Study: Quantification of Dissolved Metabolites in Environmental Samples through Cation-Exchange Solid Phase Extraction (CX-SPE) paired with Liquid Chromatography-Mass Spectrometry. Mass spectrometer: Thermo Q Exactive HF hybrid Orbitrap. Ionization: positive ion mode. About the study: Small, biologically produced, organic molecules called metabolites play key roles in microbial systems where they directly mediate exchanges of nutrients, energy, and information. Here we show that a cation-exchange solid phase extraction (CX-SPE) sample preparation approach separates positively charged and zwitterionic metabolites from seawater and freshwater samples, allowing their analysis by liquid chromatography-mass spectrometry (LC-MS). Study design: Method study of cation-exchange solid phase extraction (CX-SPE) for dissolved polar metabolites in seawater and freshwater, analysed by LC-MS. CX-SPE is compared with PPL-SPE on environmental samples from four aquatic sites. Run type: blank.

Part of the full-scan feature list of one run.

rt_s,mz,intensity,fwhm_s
133,121.089,3.1e5,6
134,194.118,4.6e6,5
134,124.076,4.2e6,5
134,216.160,1.7e6,7
134,188.071,8.6e5,5
134,296.150,5.4e5,7
134,208.097,4.5e5,10
134,252.123,3.9e5,7
134,260.128,2.8e5,10
134,358.208,2.7e5,4
134,150.092,2.2e5,5
134,312.159,2.0e5,4
134,204.066,2.0e5,5
134,242.085,1.8e5,4
134,96.081,1.8e5,42
135,166.086,6.8e6,4
135,152.071,3.5e6,5
135,151.097,2.5e6,4
135,180.102,2.0e6,5
135,282.170,1.5e6,6
135,224.128,1.4e6,5
135,182.118,9.4e5,5
135,200.128,9.3e5,6
135,214.144,8.8e5,7
135,168.123,8.6e5,4
135,246.113,7.9e5,5
135,228.123,7.2e5,5
135,226.144,6.8e5,15
135,254.139,6.6e5,5
135,196.155,6.0e5,4
135,206.085,5.5e5,4
135,232.097,5.0e5,5
135,242.175,5.0e5,5
135,168.102,4.9e5,5
135,210.113,4.6e5,20
135,110.061,4.3e5,20
135,278.139,4.1e5,5
135,196.097,4.1e5,5
135,238.108,3.8e5,5
135,155.053,3.6e5,5
135,212.128,3.6e5,7
135,266.139,3.5e5,15
135,224.165,3.5e5,5
135,156.102,3.5e5,14
135,154.086,3.4e5,5
135,125.071,3.4e5,20
135,228.160,3.3e5,35
135,314.181,3.3e5,4
135,146.060,3.3e5,7
135,242.139,3.2e5,26
135,164.071,3.2e5,7
135,142.086,3.0e5,5
135,234.113,2.9e5,6
135,239.139,2.9e5,7
135,198.113,2.7e5,5
135,190.086,2.6e5,5
135,199.108,2.6e5,5
135,220.097,2.6e5,5
135,218.081,2.6e5,5
135,89.060,2.6e5,3
135,258.134,2.5e5,5
135,284.186,2.5e5,43
135,256.155,2.4e5,36
135,244.101,2.2e5,5
135,284.150,2.2e5,6
135,211.144,2.1e5,5
135,186.113,2.1e5,12
135,276.123,2.1e5,6
135,298.165,2.0e5,10
135,421.093,2.0e5,6
135,294.134,2.0e5,7
135,312.181,2.0e5,8
135,253.119,1.9e5,4
135,172.097,1.9e5,5
135,188.128,1.9e5,15
135,246.170,1.9e5,5
135,264.123,1.9e5,8
135,197.129,1.9e5,6
135,207.066,1.9e5,5
135,98.061,1.8e5,5
135,191.070,1.8e5,5
136,124.087,2.9e6,5
136,100.076,2.5e6,5
136,87.092,1.0e6,5
136,125.082,9.0e5,6
136,98.072,8.9e5,4
136,101.071,8.7e5,4
136,202.144,7.6e5,11
136,97.077,6.6e5,5
136,268.155,6.6e5,8
136,240.123,6.6e5,6
136,174.055,4.8e5,5
136,144.102,4.3e5,6
136,73.077,4.1e5,4
136,439.122,3.7e5,7
136,456.148,3.4e5,6
136,126.103,3.3e5,38
136,113.108,3.3e5,376
136,85.077,3.2e5,4
136,103.087,2.8e5,4
